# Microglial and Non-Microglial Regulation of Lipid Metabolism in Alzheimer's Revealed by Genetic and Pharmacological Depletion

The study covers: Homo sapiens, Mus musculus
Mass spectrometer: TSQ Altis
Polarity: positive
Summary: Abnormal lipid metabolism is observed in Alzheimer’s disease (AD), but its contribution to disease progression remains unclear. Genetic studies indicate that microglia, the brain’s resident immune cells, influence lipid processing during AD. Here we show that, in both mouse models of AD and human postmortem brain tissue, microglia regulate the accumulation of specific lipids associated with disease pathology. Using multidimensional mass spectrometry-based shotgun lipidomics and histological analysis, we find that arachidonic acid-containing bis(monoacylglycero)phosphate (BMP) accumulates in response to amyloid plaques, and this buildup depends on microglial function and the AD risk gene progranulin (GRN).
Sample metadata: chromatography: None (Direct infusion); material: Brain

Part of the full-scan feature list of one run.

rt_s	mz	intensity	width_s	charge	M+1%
14	597.5	5.3e5	6	-	-
14	806.1	4.6e5	7	-	-
15	640.7	8.0e5	3	-	-
15	685.4	6.9e5	9	-	-
15	940.6	4.0e5	42	-	-
15	910.5	3.9e5	11	-	-
15	964.6	3.2e5	5	-	-
15	953.1	3.0e5	4	-	-
15	553.0	1.1e6	4	-	-
15	609.0	7.4e5	6	-	-
15	557.6	5.0e5	3	-	-
15	856.6	4.4e5	28	-	-
15	982.6	4.1e5	42	-	-
15	948.0	3.7e5	3	1	90
15	904.9	3.2e5	11	-	-
16	523.4	1.1e6	6	-	-
16	713.0	4.8e5	2	-	-
16	727.7	4.3e5	13	-	-
16	981.7	3.8e5	5	-	-
16	585.4	8.7e5	6	-	-
16	699.6	6.4e5	10	-	-
16	731.5	5.9e5	25	-	-
16	643.4	5.6e5	20	-	-
16	703.2	5.4e5	3	-	-
16	973.0	3.2e5	11	-	-
17	616.1	6.6e5	10	-	-
17	683.6	6.0e5	3	-	-
17	808.1	5.0e5	10	-	-
17	719.1	4.9e5	6	-	-
17	729.8	4.9e5	9	-	-
17	622.7	4.8e5	3	-	-
17	966.0	3.9e5	7	-	-
17	540.4	1.1e6	6	-	-
17	686.2	5.6e5	7	-	-
17	612.1	5.5e5	16	-	-
17	906.6	5.2e5	16	-	-
17	907.4	5.0e5	5	-	-
17	913.4	4.7e5	19	-	-
17	846.9	3.4e5	6	-	-
17	821.1	3.4e5	5	-	-
